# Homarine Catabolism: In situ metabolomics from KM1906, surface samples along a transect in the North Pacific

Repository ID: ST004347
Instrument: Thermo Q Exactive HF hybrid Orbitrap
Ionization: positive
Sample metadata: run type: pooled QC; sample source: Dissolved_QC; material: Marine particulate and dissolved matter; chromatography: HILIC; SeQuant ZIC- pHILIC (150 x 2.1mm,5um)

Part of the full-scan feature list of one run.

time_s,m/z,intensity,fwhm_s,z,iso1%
694,474.998,1.2e5,17,1,17
695,397.020,3.5e5,18,1,16
695,453.015,2.9e5,17,1,14
696,353.056,3.3e6,15,1,12
696,375.038,9.3e5,17,1,11
696,61.040,3.8e5,89,-,-
696,113.108,3.0e5,85,-,-
696,123.041,2.0e5,117,-,-
696,95.050,1.5e5,17,-,-
696,365.106,1.4e5,78,-,-
696,141.047,1.3e5,14,-,-
696,102.092,1.3e5,85,-,-
697,90.056,2.9e5,11,-,-
704,114.092,4.0e5,52,-,-
710,106.050,1.1e5,17,-,-
713,76.040,2.3e5,17,-,-
713,75.056,1.4e5,20,-,-
718,62.983,3.3e5,48,-,-
722,112.062,2.0e5,12,-,-
723,72.082,2.6e5,72,1,7
723,148.061,1.7e5,15,-,-
726,278.903,1.8e5,165,-,-
726,218.937,1.1e5,166,-,-
726,144.928,1.1e5,164,-,-
729,162.929,1.2e5,78,-,-
730,62.983,3.4e5,13,-,-
732,367.094,7.7e5,4,-,-
732,75.100,2.4e5,103,-,-
732,98.072,2.1e5,44,-,-
732,69.045,1.8e5,5,-,-
732,234.918,1.2e5,47,-,-
733,75.056,1.6e5,15,-,-
736,202.922,1.2e5,52,-,-
738,168.946,1.1e5,87,-,-
739,123.041,2.1e5,50,-,-
742,62.983,2.9e5,10,-,-
742,102.092,1.6e5,85,-,-
745,211.042,2.5e5,19,-,-
746,399.128,3.5e5,16,-,-
746,461.129,2.3e5,17,-,-
746,483.111,1.4e5,17,-,-
747,75.056,1.7e5,21,-,-
748,98.072,2.1e5,24,-,-
750,376.143,7.1e5,17,-,-
750,377.146,4.9e6,17,1,1
750,372.191,2.1e6,16,-,-
750,371.187,3.0e5,15,-,-
750,731.303,1.5e5,12,-,-
752,95.050,1.9e5,79,1,10
752,393.120,1.8e5,15,-,-
754,124.087,3.1e5,5,-,-
754,521.181,1.7e5,10,-,-
756,167.023,4.2e5,12,1,5
757,189.005,3.2e5,13,1,6
761,173.031,4.2e5,14,1,5
762,216.995,3.8e5,14,-,-
762,195.013,1.6e5,14,-,-
763,127.025,1.2e5,14,-,-
765,112.062,1.3e5,9,-,-
765,238.977,1.2e5,14,-,-
771,123.041,2.1e5,112,1,11
773,113.108,2.8e5,12,-,-
774,278.903,1.6e5,75,-,-
776,97.992,3.1e5,255,-,-
776,202.922,1.4e5,82,-,-
777,62.983,3.7e5,44,-,-
778,128.954,1.5e6,95,-,-
779,234.918,1.4e5,75,-,-
783,162.929,1.3e5,97,-,-
784,168.946,1.3e5,83,-,-
785,124.087,3.5e5,49,-,-
785,95.050,2.0e5,21,-,-
790,75.056,1.7e5,41,-,-
799,119.069,2.5e5,118,-,-
800,396.917,1.4e5,105,1,24
801,88.076,2.7e5,43,-,-
803,400.888,1.9e5,96,-,-
808,72.082,2.8e5,58,1,5
808,112.062,2.3e5,11,-,-
808,100.076,2.3e5,181,-,-
808,95.061,1.2e5,7,-,-
813,124.087,3.4e5,21,-,-
814,95.050,1.9e5,17,-,-
815,113.108,3.8e5,98,-,-
815,88.076,3.1e5,30,-,-
817,75.056,1.9e5,16,-,-
818,64.017,2.2e5,15,-,-
819,144.982,1.7e5,351,-,-
819,144.928,1.3e5,94,-,-
820,62.983,3.9e5,58,-,-
821,64.017,2.4e5,38,-,-
824,95.050,1.7e5,5,-,-
828,111.092,1.7e5,4,-,-
834,114.092,4.4e5,101,-,-
838,287.992,2.5e5,17,-,-
838,367.094,1.3e6,4,-,-
838,309.041,6.4e5,4,-,-
838,124.087,5.9e5,38,-,-
838,111.092,3.9e5,46,1,7
838,87.092,3.4e5,4,-,-
838,139.123,3.3e5,61,1,11
838,88.076,3.0e5,35,-,-
838,98.072,2.9e5,168,-,-
838,130.159,2.9e5,95,-,-
838,382.130,2.3e5,6,-,-
838,69.045,1.9e5,5,-,-
838,100.113,1.4e5,166,1,8
838,268.947,1.4e5,16,-,-
838,354.099,1.3e5,4,-,-
838,324.077,1.1e5,24,-,-
839,246.965,4.3e5,16,1,8
839,95.050,1.9e5,15,-,-
859,164.921,4.3e5,10,-,-
859,95.050,2.2e5,25,-,-
861,102.092,1.4e5,92,-,-
861,382.837,1.3e5,7,-,-
862,262.888,4.5e5,9,-,-
863,367.094,4.6e5,4,-,-
864,137.983,2.4e5,6,-,-
866,124.087,3.1e5,23,-,-
867,130.159,2.7e5,118,-,-
867,597.959,1.1e5,15,-,-
868,250.988,3.6e6,468,1,2
868,268.015,3.6e5,323,-,-
868,482.966,1.1e5,15,-,-
869,367.971,1.1e5,16,-,-
870,61.040,4.1e5,190,-,-
872,133.028,4.5e5,16,-,-
872,248.022,2.5e5,14,-,-
872,95.050,2.1e5,28,-,-
875,252.977,2.3e5,19,-,-
877,137.983,2.9e5,16,-,-
878,257.933,1.9e5,22,-,-
879,183.965,1.4e5,12,-,-
879,220.916,1.2e5,26,-,-
879,382.837,1.2e5,8,-,-
880,262.888,4.5e5,8,-,-
880,142.939,6.6e5,12,-,-
880,75.056,2.1e5,60,-,-
881,164.921,5.3e5,10,-,-
881,284.870,1.1e5,6,-,-
887,62.982,2.9e5,27,-,-
889,100.113,1.2e5,195,-,-
890,272.970,1.4e5,188,-,-
892,64.017,2.2e5,18,-,-
894,88.076,2.9e5,35,-,-
894,75.056,2.1e5,41,-,-
895,124.087,3.2e5,15,-,-
897,113.108,3.1e5,88,-,-
909,119.069,3.0e5,304,-,-
909,112.062,2.6e5,8,-,-
909,102.092,1.4e5,28,-,-
909,72.081,2.5e5,101,-,-
910,124.087,3.0e5,14,-,-
911,62.982,2.7e5,57,-,-
913,92.037,3.1e5,107,-,-
913,102.092,1.5e5,99,-,-
915,88.076,3.1e5,15,-,-
918,124.087,3.0e5,4,-,-
922,124.087,3.0e5,6,-,-
930,124.087,2.9e5,38,-,-
935,396.916,1.7e5,161,-,-
937,75.100,1.8e5,46,-,-
937,322.910,1.0e5,178,-,-
939,75.101,1.6e5,7,-,-
961,391.961,1.3e5,149,-,-
967,75.056,2.1e5,40,-,-
968,62.982,2.8e5,21,-,-
975,113.108,3.0e5,48,-,-
975,130.159,2.5e5,204,-,-
988,62.982,2.8e5,6,-,-
993,112.062,2.4e5,10,-,-
993,98.072,2.3e5,90,-,-
993,100.076,2.1e5,56,1,7
1000,61.040,5.0e5,112,-,-
1005,88.076,3.1e5,95,-,-
1006,124.087,2.9e5,72,-,-
1006,400.888,2.1e5,181,-,-
1008,367.094,5.9e5,4,-,-
1008,87.092,2.9e5,4,-,-
1008,69.045,2.5e5,5,-,-
1008,195.088,2.4e5,4,-,-
1008,309.041,1.8e5,5,-,-
1008,60.065,1.6e5,4,-,-
1013,92.037,2.6e5,65,-,-
1016,62.983,2.9e5,30,-,-
1026,102.092,1.7e5,78,-,-
1037,61.040,5.4e5,77,-,-
1048,112.062,2.2e5,4,-,-
1048,100.076,1.9e5,28,1,8
1049,75.100,1.8e5,69,-,-
1052,124.087,2.8e5,19,-,-
1053,62.983,3.2e5,50,-,-
1053,88.076,3.2e5,38,-,-
1057,128.954,1.3e6,114,-,-
1057,162.929,1.2e5,98,-,-
1058,113.108,3.2e5,51,-,-
1060,124.087,2.6e5,12,-,-
1061,168.946,1.1e5,71,-,-
1062,92.037,2.2e5,7,-,-
